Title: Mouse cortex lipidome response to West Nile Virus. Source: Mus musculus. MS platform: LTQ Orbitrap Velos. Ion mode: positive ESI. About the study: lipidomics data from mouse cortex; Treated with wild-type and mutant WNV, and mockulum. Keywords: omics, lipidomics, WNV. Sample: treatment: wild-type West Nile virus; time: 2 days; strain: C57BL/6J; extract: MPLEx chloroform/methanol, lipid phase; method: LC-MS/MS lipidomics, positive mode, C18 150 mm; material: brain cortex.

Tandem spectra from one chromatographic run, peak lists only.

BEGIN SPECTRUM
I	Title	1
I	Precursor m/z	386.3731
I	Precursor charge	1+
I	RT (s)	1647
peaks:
97.9686	537
128.9539	790
133.8790	689
206.0726	1000
328.4043	654
359.3675	783
382.7487	575
END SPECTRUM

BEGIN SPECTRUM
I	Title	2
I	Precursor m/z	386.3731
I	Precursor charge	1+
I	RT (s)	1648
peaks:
204.1581	225
304.1960	135
326.2433	133
329.2013	317
330.2996	1000
341.1983	110
342.1749	168
357.2214	188
368.3278	138
369.1922	164
END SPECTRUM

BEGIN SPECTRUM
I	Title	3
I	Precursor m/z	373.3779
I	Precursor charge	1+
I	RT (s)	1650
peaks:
111.1067	261
187.1451	1000
191.1747	258
227.1695	601
253.0285	241
259.2877	441
263.2833	211
328.1908	508
341.2309	217
357.2262	240
END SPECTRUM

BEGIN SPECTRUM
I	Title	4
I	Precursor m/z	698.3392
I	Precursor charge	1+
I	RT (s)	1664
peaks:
508.2985	274
540.3193	96
577.8080	127
599.6161	1000
600.6048	416
642.3813	510
653.2405	930
654.4233	160
655.2751	149
680.5939	251
END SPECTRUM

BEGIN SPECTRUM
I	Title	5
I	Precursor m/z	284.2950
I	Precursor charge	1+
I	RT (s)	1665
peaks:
165.1520	40
185.1830	47
213.1988	44
248.2207	425
249.2122	524
266.2479	747
267.2221	1000
END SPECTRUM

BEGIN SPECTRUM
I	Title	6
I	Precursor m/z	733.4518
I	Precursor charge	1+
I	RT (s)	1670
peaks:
184.0549	373
277.0901	374
646.3070	565
648.1583	720
687.5363	477
689.0457	520
690.3566	468
714.8420	583
715.5701	1000
716.6553	413
END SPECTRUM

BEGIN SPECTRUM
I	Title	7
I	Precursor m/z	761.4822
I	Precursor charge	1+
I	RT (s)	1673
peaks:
135.0802	107
149.0960	45
151.0751	292
184.0731	852
185.0768	97
191.1427	1000
207.1375	292
END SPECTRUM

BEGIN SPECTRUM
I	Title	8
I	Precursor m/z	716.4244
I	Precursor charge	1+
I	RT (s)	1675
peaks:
151.0779	98
191.0546	75
207.1235	603
285.1400	72
410.1366	1000
548.1836	555
604.3359	242
659.4185	95
660.3372	388
698.6034	138
END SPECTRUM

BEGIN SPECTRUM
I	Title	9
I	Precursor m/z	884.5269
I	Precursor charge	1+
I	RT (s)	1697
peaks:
178.8139	46
184.0730	1000
341.3047	432
513.2381	102
551.0756	45
600.2466	48
699.5237	107
717.4523	126
797.5074	618
866.4733	60
END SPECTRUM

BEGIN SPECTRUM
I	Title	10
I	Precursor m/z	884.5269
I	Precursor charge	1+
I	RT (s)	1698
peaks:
681.4403	122
699.5369	312
717.4491	105
743.5815	104
797.5204	632
848.6591	163
865.5168	72
866.5604	1000
867.7197	109
884.5321	572
END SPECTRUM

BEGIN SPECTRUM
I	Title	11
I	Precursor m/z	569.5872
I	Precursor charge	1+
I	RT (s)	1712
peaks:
284.2942	458
285.2977	1000
286.3003	478
314.1356	43
539.0438	48
END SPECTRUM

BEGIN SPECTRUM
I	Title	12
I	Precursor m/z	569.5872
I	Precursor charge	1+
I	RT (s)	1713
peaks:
284.2554	564
285.2540	1000
286.2397	525
END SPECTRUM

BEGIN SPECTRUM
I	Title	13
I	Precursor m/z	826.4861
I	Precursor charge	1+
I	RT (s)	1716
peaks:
184.0732	1000
303.1257	65
505.3074	43
643.4231	158
684.3417	54
767.4163	316
END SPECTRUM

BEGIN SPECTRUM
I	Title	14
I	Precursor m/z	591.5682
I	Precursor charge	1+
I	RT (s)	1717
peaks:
307.3690	132
308.2129	139
448.9778	120
450.4565	94
531.3427	155
532.7743	100
555.0710	103
564.0618	121
573.3965	1000
574.5581	380
END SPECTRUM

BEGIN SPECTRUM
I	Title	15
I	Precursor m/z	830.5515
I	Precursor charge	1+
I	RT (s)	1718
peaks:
184.0100	140
362.2103	47
496.4053	114
771.4762	64
794.5784	96
812.5957	1000
END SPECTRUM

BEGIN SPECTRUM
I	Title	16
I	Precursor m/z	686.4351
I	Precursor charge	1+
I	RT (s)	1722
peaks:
344.9430	122
403.1375	93
545.5009	1000
546.3928	97
601.9348	79
623.6368	152
626.3436	86
642.8568	94
668.2444	82
669.5787	82
END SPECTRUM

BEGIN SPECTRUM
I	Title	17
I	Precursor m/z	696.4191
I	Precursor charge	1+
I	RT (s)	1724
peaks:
412.1601	387
413.2676	236
430.2450	651
431.2240	428
547.4729	255
548.4585	581
598.5226	330
599.5076	1000
617.3806	275
679.3130	337
END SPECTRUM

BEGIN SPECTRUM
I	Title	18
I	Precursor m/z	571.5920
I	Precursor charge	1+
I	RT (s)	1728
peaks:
237.0847	449
469.1703	281
487.1320	818
501.1939	243
512.3083	263
513.3514	325
525.6362	241
537.4242	249
553.7935	1000
554.4924	543
END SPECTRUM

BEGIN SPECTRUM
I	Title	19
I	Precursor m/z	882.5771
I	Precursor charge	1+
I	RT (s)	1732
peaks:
184.0044	105
697.5366	254
738.5247	47
741.4807	43
766.5737	81
795.4939	76
823.4728	165
846.5752	367
864.5294	1000
882.5839	372
END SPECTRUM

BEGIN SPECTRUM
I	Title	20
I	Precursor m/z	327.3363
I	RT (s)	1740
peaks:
95.0861	80
98.9841	1000
137.0226	100
153.0696	243
164.9199	97
174.9912	105
215.0700	174
233.0355	415
251.0471	108
327.3374	98
END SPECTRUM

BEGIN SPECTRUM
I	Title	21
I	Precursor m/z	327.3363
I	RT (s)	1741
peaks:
136.8890	147
173.1757	226
175.0258	117
194.9053	295
197.1954	242
202.0765	337
251.0788	1000
281.3337	434
309.2387	853
310.2969	128
END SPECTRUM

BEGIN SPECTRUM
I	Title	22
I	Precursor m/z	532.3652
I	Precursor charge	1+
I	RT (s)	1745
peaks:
110.0601	108
128.9536	59
191.1422	94
213.1246	246
369.3370	99
375.1712	656
431.2340	723
471.2845	150
487.2966	195
489.2951	1000
END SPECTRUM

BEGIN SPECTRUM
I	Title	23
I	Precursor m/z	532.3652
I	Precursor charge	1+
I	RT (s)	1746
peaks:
264.0475	53
431.3618	163
447.2657	50
469.3924	55
471.3562	364
487.3083	1000
489.2953	184
490.1452	48
514.3959	204
515.3574	139
END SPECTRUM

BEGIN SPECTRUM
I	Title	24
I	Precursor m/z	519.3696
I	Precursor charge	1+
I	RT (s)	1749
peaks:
362.1874	766
418.2500	1000
474.3129	428
END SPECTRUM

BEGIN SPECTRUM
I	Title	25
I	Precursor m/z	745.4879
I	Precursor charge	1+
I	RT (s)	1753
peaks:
191.0384	486
410.2117	294
532.2319	285
554.3081	264
555.2480	549
588.2988	332
644.3546	875
647.5247	99
700.3201	1000
727.6100	108
END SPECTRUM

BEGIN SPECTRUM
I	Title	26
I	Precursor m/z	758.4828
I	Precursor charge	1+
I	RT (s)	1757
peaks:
149.0449	253
184.0730	1000
221.0834	162
227.2001	903
255.2312	780
281.0522	208
299.0614	361
341.0181	175
359.0278	229
415.0378	161
END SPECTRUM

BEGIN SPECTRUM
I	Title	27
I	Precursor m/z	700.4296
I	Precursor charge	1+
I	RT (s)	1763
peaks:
97.9695	34
184.0731	163
211.7933	36
219.1738	44
221.0909	32
253.2093	34
264.0947	344
482.2616	461
483.2667	58
700.4286	1000
END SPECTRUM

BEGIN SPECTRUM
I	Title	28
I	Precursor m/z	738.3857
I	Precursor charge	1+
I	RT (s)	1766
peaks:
548.2128	284
597.5450	32
617.5984	26
639.6495	34
640.6961	32
694.4503	36
695.4452	29
720.4479	74
729.1952	49
738.3960	1000
END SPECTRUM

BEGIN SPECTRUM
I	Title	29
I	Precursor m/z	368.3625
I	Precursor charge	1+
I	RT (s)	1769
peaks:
95.9082	66
97.9015	69
99.8817	59
106.0861	299
142.8770	69
185.8620	77
327.0773	1000
336.2886	314
352.7462	58
END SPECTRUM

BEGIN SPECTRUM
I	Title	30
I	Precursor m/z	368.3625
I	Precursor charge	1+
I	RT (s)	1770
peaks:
106.0648	90
309.2232	199
310.1341	159
323.2185	333
326.3044	93
327.0948	134
336.2690	179
340.3600	110
350.3033	1000
351.2898	258
END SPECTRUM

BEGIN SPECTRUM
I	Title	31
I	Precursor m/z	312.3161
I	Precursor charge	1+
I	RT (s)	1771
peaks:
275.2449	45
277.2284	482
294.3112	61
295.2532	1000
END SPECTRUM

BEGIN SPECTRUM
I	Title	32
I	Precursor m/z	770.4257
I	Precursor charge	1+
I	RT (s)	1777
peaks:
222.9993	102
548.3153	179
629.4434	171
647.4200	97
727.3873	1000
753.4202	53
END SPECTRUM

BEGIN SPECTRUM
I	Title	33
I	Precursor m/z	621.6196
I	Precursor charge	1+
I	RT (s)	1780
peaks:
185.1054	437
281.0280	554
311.3657	589
403.2271	500
536.3505	829
538.2805	387
561.4727	499
563.4070	523
603.5624	1000
604.1730	563
END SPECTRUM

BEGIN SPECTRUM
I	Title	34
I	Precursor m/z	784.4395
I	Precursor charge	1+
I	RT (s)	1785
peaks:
223.0028	104
562.3448	374
643.4583	126
661.4661	125
741.4061	1000
767.4174	74
END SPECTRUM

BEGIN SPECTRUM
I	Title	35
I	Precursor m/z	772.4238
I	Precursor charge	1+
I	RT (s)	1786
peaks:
225.0503	94
548.3197	125
631.4366	175
649.4354	97
728.4463	51
729.3816	1000
754.5929	42
755.5363	84
END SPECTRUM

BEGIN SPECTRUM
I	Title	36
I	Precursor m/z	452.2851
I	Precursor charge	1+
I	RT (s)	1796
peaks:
239.0434	88
303.1304	147
337.2214	71
352.2415	123
389.3141	118
407.2280	1000
433.6880	70
434.3989	409
435.3509	223
436.2067	109
END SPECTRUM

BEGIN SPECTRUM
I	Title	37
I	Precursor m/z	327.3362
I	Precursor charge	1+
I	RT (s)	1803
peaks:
174.9918	76
194.9914	51
241.9754	83
250.9773	1000
255.2117	134
267.1591	250
281.3301	126
282.0988	62
309.0927	251
310.2584	149
END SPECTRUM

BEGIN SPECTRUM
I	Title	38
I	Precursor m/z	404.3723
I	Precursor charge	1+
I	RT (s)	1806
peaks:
137.0182	280
138.0217	51
329.2428	151
330.2456	1000
387.2670	52
404.3778	49
END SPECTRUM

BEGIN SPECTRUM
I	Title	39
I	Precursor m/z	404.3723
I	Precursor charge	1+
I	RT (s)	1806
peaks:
136.9286	111
329.1709	158
330.1833	1000
386.3131	75
387.2897	118
END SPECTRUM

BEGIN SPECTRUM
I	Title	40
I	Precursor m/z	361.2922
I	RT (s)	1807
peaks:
161.1273	144
202.1623	150
214.1869	110
216.2058	148
270.2914	120
294.3218	161
312.1963	356
316.2668	101
343.3109	1000
344.2730	435
END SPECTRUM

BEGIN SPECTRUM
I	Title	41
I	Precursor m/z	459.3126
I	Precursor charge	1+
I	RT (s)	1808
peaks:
204.0682	34
232.9572	116
234.0372	29
389.3434	27
399.3057	24
403.1915	50
441.2931	382
442.2370	263
443.2876	26
459.3113	1000
END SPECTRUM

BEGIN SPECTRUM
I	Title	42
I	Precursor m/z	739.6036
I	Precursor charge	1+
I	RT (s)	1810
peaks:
184.1060	224
399.3046	271
400.3177	205
599.5127	1000
666.6210	476
681.4391	210
696.1862	277
710.3435	259
722.4297	958
723.0844	340
END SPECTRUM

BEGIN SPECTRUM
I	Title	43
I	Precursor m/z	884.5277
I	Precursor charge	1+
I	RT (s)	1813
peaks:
167.9786	54
184.0731	1000
185.0764	52
341.3043	276
600.2368	41
699.5229	57
797.5063	233
END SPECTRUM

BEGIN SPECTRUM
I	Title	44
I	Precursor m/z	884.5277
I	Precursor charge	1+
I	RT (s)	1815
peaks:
552.5017	73
624.5431	119
650.4624	64
681.5706	118
699.6205	295
797.5126	444
825.5242	70
848.5559	171
866.6301	1000
867.8093	66
END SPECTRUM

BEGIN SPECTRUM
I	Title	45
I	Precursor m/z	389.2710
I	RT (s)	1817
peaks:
170.0285	118
206.0168	261
306.1826	499
372.2164	1000
END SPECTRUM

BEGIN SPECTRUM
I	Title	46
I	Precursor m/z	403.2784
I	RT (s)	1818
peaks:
136.9071	184
206.0137	117
320.1814	198
329.1774	1000
386.2462	451
END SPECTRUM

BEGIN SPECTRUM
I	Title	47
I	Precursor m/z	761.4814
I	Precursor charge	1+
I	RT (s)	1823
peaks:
184.0732	1000
185.0770	128
219.1741	204
END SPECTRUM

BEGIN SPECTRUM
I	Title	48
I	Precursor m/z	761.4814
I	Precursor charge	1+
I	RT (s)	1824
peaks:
183.9972	161
203.1395	69
219.1216	1000
576.2707	98
620.5164	59
632.3116	74
687.5090	70
688.3718	145
743.5419	152
744.4176	208
END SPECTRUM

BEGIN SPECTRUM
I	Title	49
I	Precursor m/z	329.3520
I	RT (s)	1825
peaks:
98.9841	1000
128.9532	79
146.9057	47
174.9927	80
186.9108	55
187.1111	69
195.0354	115
209.0975	49
255.1206	82
268.2647	100
END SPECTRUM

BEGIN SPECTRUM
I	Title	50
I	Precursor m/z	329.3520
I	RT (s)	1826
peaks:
175.0302	127
247.0081	192
251.0402	553
252.9448	1000
255.2847	105
268.7053	175
283.1398	154
284.1903	127
311.1927	526
312.3851	216
END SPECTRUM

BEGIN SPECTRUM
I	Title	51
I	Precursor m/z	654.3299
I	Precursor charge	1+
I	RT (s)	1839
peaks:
493.3053	150
567.3940	542
568.7916	270
569.4260	246
594.3176	199
596.3019	185
598.3611	1000
612.9524	182
636.4766	312
637.4022	801
END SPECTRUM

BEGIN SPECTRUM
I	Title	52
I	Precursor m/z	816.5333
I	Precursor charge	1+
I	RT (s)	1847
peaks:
639.6021	105
675.5596	202
729.4938	121
737.6028	76
773.5387	63
780.5482	215
798.5515	1000
799.6595	199
END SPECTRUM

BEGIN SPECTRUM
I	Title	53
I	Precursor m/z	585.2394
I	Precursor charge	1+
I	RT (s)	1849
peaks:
341.4197	314
386.9875	158
459.4622	162
521.4606	1000
522.5574	491
539.7275	569
540.5901	364
567.5135	471
568.4459	254
576.7491	633
END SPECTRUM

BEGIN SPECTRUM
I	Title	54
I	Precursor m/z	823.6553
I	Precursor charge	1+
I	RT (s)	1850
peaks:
183.9602	894
185.1157	323
423.3994	250
682.4587	352
700.7124	180
738.5204	549
780.5751	232
805.5361	1000
806.4822	168
814.9911	150
END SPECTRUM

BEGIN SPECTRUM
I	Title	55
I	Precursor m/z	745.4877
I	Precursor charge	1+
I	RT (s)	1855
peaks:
183.9818	56
219.1219	1000
647.4825	49
659.5100	69
660.3121	53
672.4801	61
689.4241	100
715.6343	69
727.4344	295
728.4974	446
END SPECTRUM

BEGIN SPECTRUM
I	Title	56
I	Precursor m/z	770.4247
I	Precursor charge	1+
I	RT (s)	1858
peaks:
223.0079	115
548.3282	189
629.3915	182
647.3961	115
727.3995	1000
753.3011	82
END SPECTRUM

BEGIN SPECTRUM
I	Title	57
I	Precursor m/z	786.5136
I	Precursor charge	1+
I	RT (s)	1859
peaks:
225.0444	46
433.4008	62
562.4139	243
564.3846	104
645.5349	201
663.5023	190
743.4612	1000
768.5110	80
769.5985	43
END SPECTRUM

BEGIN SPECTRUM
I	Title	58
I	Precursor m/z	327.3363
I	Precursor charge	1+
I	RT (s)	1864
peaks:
91.0427	52
98.9842	1000
123.1166	44
128.9525	72
129.8661	44
153.0698	107
164.9217	77
174.9925	147
233.0355	163
234.0400	48
END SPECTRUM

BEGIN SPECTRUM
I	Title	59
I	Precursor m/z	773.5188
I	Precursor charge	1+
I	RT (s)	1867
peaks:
225.0694	68
548.3955	54
549.3098	113
632.4862	128
650.4437	69
729.3535	71
730.3918	1000
756.5636	241
773.5214	77
END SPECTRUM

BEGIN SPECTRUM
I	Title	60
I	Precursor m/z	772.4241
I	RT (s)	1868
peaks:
225.0284	95
548.3348	149
631.4760	163
649.4028	89
729.4347	1000
755.5088	267
END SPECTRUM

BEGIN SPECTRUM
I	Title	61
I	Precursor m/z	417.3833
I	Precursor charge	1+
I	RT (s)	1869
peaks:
220.0161	36
312.2871	8
335.2911	8
371.3928	9
372.3479	45
382.3705	9
399.3519	47
400.2992	102
401.2922	19
417.3801	1000
END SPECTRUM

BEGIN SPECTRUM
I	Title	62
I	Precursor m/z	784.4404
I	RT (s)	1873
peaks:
223.0195	89
562.3664	396
643.5255	128
661.4318	126
741.4423	1000
767.4277	65
END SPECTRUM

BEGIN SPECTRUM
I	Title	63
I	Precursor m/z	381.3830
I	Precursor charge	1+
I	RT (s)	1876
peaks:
247.2810	101
269.1483	184
291.3504	216
309.3095	729
325.1923	604
336.2451	214
337.2501	514
345.3910	105
353.3120	1000
363.2769	984
END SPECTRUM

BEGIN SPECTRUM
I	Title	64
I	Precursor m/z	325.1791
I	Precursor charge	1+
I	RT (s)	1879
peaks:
212.1504	80
213.1557	126
240.2280	104
241.2314	111
269.2794	174
279.0918	102
289.3441	226
290.3571	484
307.2979	916
308.2845	1000
END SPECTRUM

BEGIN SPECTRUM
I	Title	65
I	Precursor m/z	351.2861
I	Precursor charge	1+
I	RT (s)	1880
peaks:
183.1759	140
186.2198	140
229.2463	82
269.1302	120
277.2090	118
305.2698	86
315.1883	80
323.3942	321
333.3153	1000
334.3312	619
END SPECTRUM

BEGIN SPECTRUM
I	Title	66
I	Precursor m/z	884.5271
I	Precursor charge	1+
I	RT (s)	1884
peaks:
184.0730	1000
186.0144	58
341.3039	333
342.3069	51
421.1980	74
508.2752	99
600.2285	73
796.4484	130
797.5067	387
866.4889	116
END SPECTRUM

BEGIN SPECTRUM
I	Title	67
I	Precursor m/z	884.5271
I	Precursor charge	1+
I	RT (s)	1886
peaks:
600.3345	85
699.6405	303
796.4802	155
797.5225	520
825.5894	90
847.8873	60
848.7961	114
866.5601	1000
867.5477	111
884.5267	876
END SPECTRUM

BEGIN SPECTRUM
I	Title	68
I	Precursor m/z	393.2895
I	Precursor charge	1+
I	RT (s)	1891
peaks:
113.1449	266
148.9993	543
149.9344	475
151.0777	349
168.0378	194
262.1197	171
279.1391	366
280.1402	926
281.1429	1000
375.2893	494
END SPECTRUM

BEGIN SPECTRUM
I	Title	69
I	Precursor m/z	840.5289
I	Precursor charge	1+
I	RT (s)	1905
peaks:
184.0730	1000
207.9976	228
294.3160	57
341.3037	229
392.2898	50
633.5828	42
655.5679	48
663.4897	48
681.5027	149
699.5157	111
END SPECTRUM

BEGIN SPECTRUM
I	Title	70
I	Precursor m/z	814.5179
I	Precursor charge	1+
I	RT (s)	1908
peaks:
341.3075	58
629.5431	64
655.4637	166
673.5563	1000
716.6195	57
727.4696	254
753.6305	95
771.4607	120
778.5914	88
796.5460	621
END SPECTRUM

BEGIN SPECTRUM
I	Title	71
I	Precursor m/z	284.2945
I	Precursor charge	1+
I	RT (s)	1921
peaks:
248.2137	509
249.1913	133
266.2557	1000
267.2191	244
END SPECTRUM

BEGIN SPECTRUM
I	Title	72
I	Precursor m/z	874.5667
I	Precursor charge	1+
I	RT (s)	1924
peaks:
524.3115	169
689.4729	406
786.6033	120
787.5262	222
815.5011	304
820.7189	345
838.6685	242
856.5688	1000
857.6731	140
874.5625	529
END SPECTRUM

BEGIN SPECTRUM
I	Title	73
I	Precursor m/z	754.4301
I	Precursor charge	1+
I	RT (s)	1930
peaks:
363.1426	174
461.1515	248
631.4192	867
655.6687	225
656.8157	183
695.7112	165
710.3850	288
711.4567	1000
735.4957	251
736.5070	340
END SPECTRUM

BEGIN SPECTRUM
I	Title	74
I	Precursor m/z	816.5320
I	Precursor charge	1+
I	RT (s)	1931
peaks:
184.0731	1000
219.1377	75
299.2005	77
310.3100	60
317.2106	50
341.3044	371
395.3151	131
633.5070	162
657.5071	86
675.5215	71
END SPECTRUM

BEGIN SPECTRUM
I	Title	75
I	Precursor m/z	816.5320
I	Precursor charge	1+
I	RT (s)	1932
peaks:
184.0789	67
631.5079	157
636.4832	79
639.5488	71
675.4852	469
729.4138	465
757.5786	351
780.5923	178
798.5071	1000
799.2679	142
END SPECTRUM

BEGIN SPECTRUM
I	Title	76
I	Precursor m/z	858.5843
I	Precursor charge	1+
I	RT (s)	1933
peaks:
184.0043	178
506.3927	96
524.3944	55
673.5840	250
702.4099	109
718.5021	237
771.4446	156
799.5066	63
822.5898	285
840.5637	1000
END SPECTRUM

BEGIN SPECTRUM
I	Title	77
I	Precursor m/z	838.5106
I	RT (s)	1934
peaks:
604.3770	65
653.6862	65
679.6107	79
697.5071	549
715.6063	51
777.5120	102
779.5027	175
795.5273	294
802.5016	280
820.5417	1000
END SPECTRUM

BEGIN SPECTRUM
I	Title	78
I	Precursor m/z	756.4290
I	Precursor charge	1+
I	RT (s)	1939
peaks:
222.9987	141
364.1097	111
443.1906	119
461.1853	115
614.4856	129
632.4607	782
712.3848	1000
713.4730	154
737.5292	184
738.4556	157
END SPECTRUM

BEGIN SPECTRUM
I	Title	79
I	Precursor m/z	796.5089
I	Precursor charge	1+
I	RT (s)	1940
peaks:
184.0348	182
433.3575	105
655.5558	447
672.5610	83
673.5385	192
737.5232	501
752.3866	102
753.5524	314
760.5181	148
778.5778	1000
END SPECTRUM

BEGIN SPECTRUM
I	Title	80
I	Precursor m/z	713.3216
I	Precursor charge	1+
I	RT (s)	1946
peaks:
180.0387	750
206.0360	444
206.0732	423
208.0333	682
208.0697	827
291.1062	795
329.2431	422
362.0369	869
407.2191	1000
429.2014	843
END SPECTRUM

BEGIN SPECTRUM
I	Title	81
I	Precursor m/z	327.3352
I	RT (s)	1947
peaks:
98.9841	865
137.0223	374
164.9205	529
215.0698	747
233.0357	581
256.2633	1000
257.2673	999
END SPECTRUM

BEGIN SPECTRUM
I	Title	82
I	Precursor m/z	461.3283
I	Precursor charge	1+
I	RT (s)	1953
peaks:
205.9967	52
208.0358	81
322.2953	359
360.2225	83
378.2359	256
443.3475	828
444.2977	1000
461.3267	434
END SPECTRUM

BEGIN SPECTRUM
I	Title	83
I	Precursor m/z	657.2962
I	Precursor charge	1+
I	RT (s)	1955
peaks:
341.3871	649
351.2473	228
519.6060	260
594.4728	278
611.6169	205
614.6093	243
621.5334	209
638.7530	1000
639.5485	467
648.1265	310
END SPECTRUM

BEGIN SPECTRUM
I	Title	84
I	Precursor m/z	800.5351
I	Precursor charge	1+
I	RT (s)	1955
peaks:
167.9798	45
184.0731	1000
185.0770	68
341.3034	87
659.4658	61
END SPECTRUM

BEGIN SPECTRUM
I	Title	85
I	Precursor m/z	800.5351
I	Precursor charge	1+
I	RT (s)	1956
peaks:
184.0382	84
534.3417	55
560.2835	50
641.5833	49
659.5250	114
677.1464	81
702.7524	83
741.6125	59
757.5663	273
782.4766	1000
END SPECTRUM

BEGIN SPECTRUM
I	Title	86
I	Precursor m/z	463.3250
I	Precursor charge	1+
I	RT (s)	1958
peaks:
208.0060	55
322.3021	260
323.3258	115
362.2536	71
379.2732	78
380.2742	182
444.3162	270
445.3338	1000
446.3024	774
463.3250	340
END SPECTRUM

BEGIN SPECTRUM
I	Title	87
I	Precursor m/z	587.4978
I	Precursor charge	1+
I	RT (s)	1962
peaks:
393.2773	1000
394.2682	53
502.0496	63
513.2713	58
524.5085	248
529.3226	276
542.0895	142
543.3107	58
569.4201	382
570.4169	362
END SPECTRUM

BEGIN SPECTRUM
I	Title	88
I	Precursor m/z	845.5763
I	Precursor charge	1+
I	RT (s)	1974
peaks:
163.1113	133
184.0728	107
219.1738	1000
252.0613	128
308.1236	532
336.1908	225
364.1859	212
391.2328	78
409.2423	95
470.2272	61
END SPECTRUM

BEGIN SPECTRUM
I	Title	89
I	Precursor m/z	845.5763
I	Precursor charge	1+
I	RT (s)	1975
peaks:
219.0388	327
308.0242	392
364.1406	1000
470.2575	226
576.2115	310
582.3228	158
627.5479	82
786.4990	96
789.6139	126
827.6250	431
END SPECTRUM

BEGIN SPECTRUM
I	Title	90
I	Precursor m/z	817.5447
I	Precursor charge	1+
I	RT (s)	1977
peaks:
163.1115	143
184.0730	802
219.1738	1000
220.1772	473
677.4728	110
695.4916	41
775.4524	44
END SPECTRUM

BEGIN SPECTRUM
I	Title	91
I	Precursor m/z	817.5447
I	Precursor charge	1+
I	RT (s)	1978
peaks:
219.1431	331
576.3666	316
577.2972	606
632.6885	148
633.4825	471
677.5706	322
695.5148	201
775.5591	749
782.6208	192
800.5879	1000
END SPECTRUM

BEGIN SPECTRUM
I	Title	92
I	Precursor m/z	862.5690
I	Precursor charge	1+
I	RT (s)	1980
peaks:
107.0490	341
163.1111	469
184.0731	624
207.9973	527
219.1740	504
220.1774	188
679.4869	148
721.5007	1000
775.5202	563
819.4746	406
END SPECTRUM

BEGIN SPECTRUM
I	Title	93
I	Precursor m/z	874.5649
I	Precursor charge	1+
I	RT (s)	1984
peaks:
506.3788	142
524.4613	230
678.4745	123
687.7355	111
688.6443	99
689.5620	1000
746.4718	188
787.4838	362
815.4293	152
856.3889	823
END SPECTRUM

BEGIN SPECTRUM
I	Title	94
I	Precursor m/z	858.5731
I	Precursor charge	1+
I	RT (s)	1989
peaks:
120.9658	118
184.0730	1000
207.9975	708
651.5329	123
673.5145	211
771.4885	41
END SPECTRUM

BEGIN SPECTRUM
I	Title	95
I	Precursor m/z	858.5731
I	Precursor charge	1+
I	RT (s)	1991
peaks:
183.9975	58
207.9754	95
524.3904	120
651.5665	238
673.5952	1000
760.6421	82
771.4358	652
822.4979	66
840.5646	720
841.3757	69
END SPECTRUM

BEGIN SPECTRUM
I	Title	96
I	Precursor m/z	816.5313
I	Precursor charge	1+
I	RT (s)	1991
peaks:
107.0494	42
163.1113	122
184.0731	215
219.1738	1000
END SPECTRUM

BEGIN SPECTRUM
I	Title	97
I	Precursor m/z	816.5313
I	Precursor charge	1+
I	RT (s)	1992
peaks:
364.2038	275
470.1914	111
576.3214	180
632.1451	198
676.6282	117
719.5566	224
730.5392	221
758.5481	102
799.6239	1000
808.8008	120
END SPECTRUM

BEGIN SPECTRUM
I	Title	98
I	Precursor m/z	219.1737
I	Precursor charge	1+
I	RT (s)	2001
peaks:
121.0748	128
149.1373	176
158.9999	64
163.0496	1000
175.1434	99
191.1392	69
END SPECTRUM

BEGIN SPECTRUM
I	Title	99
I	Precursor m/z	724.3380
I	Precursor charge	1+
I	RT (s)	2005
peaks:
335.2772	202
356.3931	132
364.2841	139
583.3129	984
600.4380	132
625.5178	1000
626.6352	843
695.6077	174
705.6337	520
706.5663	927
END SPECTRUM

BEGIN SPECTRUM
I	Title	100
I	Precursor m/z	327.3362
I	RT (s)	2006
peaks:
98.9840	1000
109.1005	54
109.8788	46
133.0847	94
144.9262	55
164.9199	174
174.9918	366
215.0684	77
233.0365	59
251.0004	83
END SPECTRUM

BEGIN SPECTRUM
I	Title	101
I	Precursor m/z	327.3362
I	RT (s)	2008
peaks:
137.1323	45
174.1060	47
175.0199	71
227.2117	50
239.0918	68
250.9698	1000
281.2451	243
309.2755	354
310.3051	46
END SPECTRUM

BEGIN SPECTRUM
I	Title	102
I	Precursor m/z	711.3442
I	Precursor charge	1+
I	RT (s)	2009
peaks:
232.1743	480
570.1139	454
612.7683	449
613.5616	854
625.9225	1000
647.6770	516
653.2184	991
666.1356	942
667.1958	962
694.4083	395
END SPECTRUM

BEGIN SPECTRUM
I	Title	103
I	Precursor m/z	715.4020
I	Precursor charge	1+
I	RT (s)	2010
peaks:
547.2157	151
603.2776	754
659.3408	220
715.4032	1000
END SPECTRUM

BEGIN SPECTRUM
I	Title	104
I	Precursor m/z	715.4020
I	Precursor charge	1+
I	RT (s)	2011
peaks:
603.3593	105
659.3713	1000
END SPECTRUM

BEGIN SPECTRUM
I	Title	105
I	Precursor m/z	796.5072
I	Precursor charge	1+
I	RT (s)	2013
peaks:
129.0540	45
184.0730	1000
266.2841	251
315.1940	73
364.2603	406
613.4788	284
655.4957	87
753.4390	68
796.5011	47
END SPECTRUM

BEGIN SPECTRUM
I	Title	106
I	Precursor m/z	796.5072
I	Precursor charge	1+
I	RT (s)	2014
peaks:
184.0470	138
364.3007	469
574.4400	183
613.5563	171
655.5021	436
673.4712	141
737.5208	805
753.4447	376
760.5375	119
778.5903	1000
END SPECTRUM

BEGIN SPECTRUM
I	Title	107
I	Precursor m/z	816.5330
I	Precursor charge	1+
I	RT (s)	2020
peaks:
95.0860	141
184.0730	1000
227.2002	147
255.2323	168
283.2635	140
299.2012	99
341.3037	385
395.3176	112
465.2345	88
675.4523	125
END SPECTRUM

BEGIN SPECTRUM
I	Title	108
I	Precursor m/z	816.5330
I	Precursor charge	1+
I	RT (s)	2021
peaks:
341.9783	75
639.6433	82
642.4260	71
675.5284	313
693.5148	107
729.4979	144
757.9290	93
773.5278	193
780.5879	197
798.6368	1000
END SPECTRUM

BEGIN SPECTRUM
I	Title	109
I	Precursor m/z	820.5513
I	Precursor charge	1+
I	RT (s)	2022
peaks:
183.9762	1000
637.5370	61
679.5347	173
697.6073	99
761.5334	181
777.3853	228
802.6300	275
END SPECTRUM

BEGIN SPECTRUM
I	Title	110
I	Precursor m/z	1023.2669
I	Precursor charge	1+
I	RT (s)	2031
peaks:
695.3938	385
877.0605	1000
903.5468	363
935.5706	665
936.4896	561
938.5757	810
978.5253	445
979.7432	337
1004.5891	618
1005.5775	445
END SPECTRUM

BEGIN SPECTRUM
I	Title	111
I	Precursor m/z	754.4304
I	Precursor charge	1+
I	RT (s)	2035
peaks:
206.0751	76
222.9708	182
363.1117	114
448.3688	89
461.1164	94
532.3176	170
613.5350	146
631.4285	666
711.3678	1000
737.4117	112
END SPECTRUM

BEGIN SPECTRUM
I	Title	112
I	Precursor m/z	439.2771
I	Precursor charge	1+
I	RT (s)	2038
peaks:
219.1745	127
221.1106	1000
439.2775	242
END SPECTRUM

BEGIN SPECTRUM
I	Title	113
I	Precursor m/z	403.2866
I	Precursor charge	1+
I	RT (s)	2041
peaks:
170.0176	84
198.2309	42
205.9996	243
320.1851	501
385.3769	54
386.2485	1000
403.2826	475
END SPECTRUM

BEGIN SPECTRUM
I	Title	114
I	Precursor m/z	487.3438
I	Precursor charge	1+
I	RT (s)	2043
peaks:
207.9995	63
348.3187	363
386.2331	96
404.2636	247
469.3180	686
470.3246	1000
471.3310	62
END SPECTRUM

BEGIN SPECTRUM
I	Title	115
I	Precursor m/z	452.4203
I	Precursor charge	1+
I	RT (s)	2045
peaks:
324.6990	185
380.3534	122
389.3611	222
394.4393	132
406.3627	144
407.3368	1000
417.3892	213
434.4191	866
435.3472	643
436.3006	158
END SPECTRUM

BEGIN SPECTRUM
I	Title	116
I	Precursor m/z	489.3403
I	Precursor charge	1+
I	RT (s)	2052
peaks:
348.2840	288
349.2883	126
388.2938	68
405.1707	75
406.2630	237
470.3419	286
471.3331	1000
472.2908	902
473.3486	114
489.3353	366
END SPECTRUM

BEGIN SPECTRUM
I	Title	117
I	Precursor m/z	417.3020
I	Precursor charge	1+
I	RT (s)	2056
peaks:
170.0333	102
205.9985	259
278.2626	44
334.2329	557
400.2866	1000
417.3036	475
END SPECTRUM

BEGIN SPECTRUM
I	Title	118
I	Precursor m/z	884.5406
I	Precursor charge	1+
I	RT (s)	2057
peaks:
167.9789	79
171.1374	139
184.0728	1000
185.0764	101
283.2614	86
341.3037	199
421.2003	125
465.2328	96
508.2780	83
797.5062	551
END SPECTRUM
